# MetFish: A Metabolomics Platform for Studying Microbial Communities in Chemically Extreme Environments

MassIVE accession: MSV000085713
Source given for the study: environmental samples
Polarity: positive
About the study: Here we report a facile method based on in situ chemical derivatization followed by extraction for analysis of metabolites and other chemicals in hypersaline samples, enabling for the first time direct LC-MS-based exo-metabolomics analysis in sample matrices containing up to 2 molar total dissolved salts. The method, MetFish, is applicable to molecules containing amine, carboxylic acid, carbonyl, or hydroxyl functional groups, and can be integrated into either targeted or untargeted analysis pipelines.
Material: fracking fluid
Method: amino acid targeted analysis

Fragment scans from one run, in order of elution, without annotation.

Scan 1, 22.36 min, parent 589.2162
20-100%: 295.112, 279.116, 278.109, 250.053, 186.092
5-20%: 589.216, 544.158, 280.120, 264.093, 190.087, 171.104, 88.022
0-5%: 545.163, 516.162, 499.099, 471.105, 418.134, 300.138, 296.114, 251.057, 236.038, 222.058, 202.087, 187.095, 174.092, 172.076, 170.096, 162.091

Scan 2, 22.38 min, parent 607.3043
20-100%: 279.117
5-20%: 280.120, 278.109, 264.093, 186.092, 171.105
0-5%: 561.207, 560.210, 389.129, 323.146, 281.113, 235.066, 234.059, 187.096, 174.092, 172.076, 170.097, 160.076, 157.088, 90.095, 88.022

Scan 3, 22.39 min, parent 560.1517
20-100%: 281.113, 280.120, 279.116
5-20%: 560.152, 282.116, 266.090, 264.093
0-5%: 548.495, 320.693, 298.113, 265.096, 203.986, 172.075, 171.104, 170.097, 157.089

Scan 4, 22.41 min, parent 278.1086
20-100%: 264.093, 186.092, 172.076, 171.105, 157.089
5-20%: 278.109, 187.095, 172.107, 170.097
0-5%: 203.094, 174.092, 156.082

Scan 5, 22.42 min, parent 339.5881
20-100%: 186.092, 174.092, 166.061
5-20%: 323.146, 234.059, 202.087, 172.076, 171.105, 170.097, 90.095
0-5%: 326.133, 322.035, 311.118, 297.135, 252.068, 235.066, 203.094, 187.095, 184.076, 175.095, 160.076, 159.068, 157.089, 146.097, 131.049, 120.056, 89.092, 72.045

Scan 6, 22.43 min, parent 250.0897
20-100%: 236.062
5-20%: 235.030, 220.079, 203.058, 185.108, 171.104, 171.091, 171.069, 143.073, 142.065
0-5%: 235.066, 219.071, 206.027, 186.114, 186.092, 174.091, 170.097, 168.080, 167.994, 158.060, 146.060, 118.066, 84.044

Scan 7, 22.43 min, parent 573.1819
20-100%: 295.112, 250.054, 190.087, 186.092, 119.086
5-20%: 495.134, 455.107, 447.198, 377.055, 318.928, 293.096, 279.116, 251.057, 222.059, 204.048, 202.087, 162.091, 88.022
0-5%: 528.166, 466.101, 418.166, 403.149, 402.141, 296.114, 187.095, 174.092, 170.097, 91.055

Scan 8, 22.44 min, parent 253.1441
20-100%: 236.057, 167.994
5-20%: 237.063, 87.081
0-5%: 238.058, 179.142, 69.071

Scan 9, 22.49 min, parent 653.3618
20-100%: 376.260, 279.116
5-20%: 278.109, 186.092, 171.104
0-5%: 374.244, 264.093, 187.095, 172.076, 157.089

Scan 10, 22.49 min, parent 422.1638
20-100%: 377.263, 376.260, 252.069
5-20%: 253.072, 237.045, 186.092, 174.092, 171.104, 156.139
0-5%: 381.080, 378.266, 302.186, 279.116, 278.109, 277.064, 251.085, 251.061, 234.059, 202.087, 170.097, 144.045, 123.081, 115.076, 111.081, 100.076, 97.065

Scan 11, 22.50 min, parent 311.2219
20-100%: 237.112, 209.118
5-20%: 255.123, 238.116, 210.121, 186.092, 57.071
0-5%: 297.071, 293.176, 248.038, 217.074, 191.107, 181.050, 174.092, 172.076, 171.104, 170.097, 167.994, 157.089, 153.055, 123.117, 123.081, 121.101, 111.081, 109.102, 97.065, 95.086, 88.022

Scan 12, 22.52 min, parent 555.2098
20-100%: 466.102, 447.198, 403.148, 402.140, 278.109, 186.092, 171.105
5-20%: 555.212, 510.154, 448.201, 446.191, 433.123, 432.174, 431.167, 418.159, 404.155, 401.133, 369.161, 326.118, 295.135, 294.128, 160.112
0-5%: 512.171, 416.149, 387.118, 374.108, 279.114, 265.101
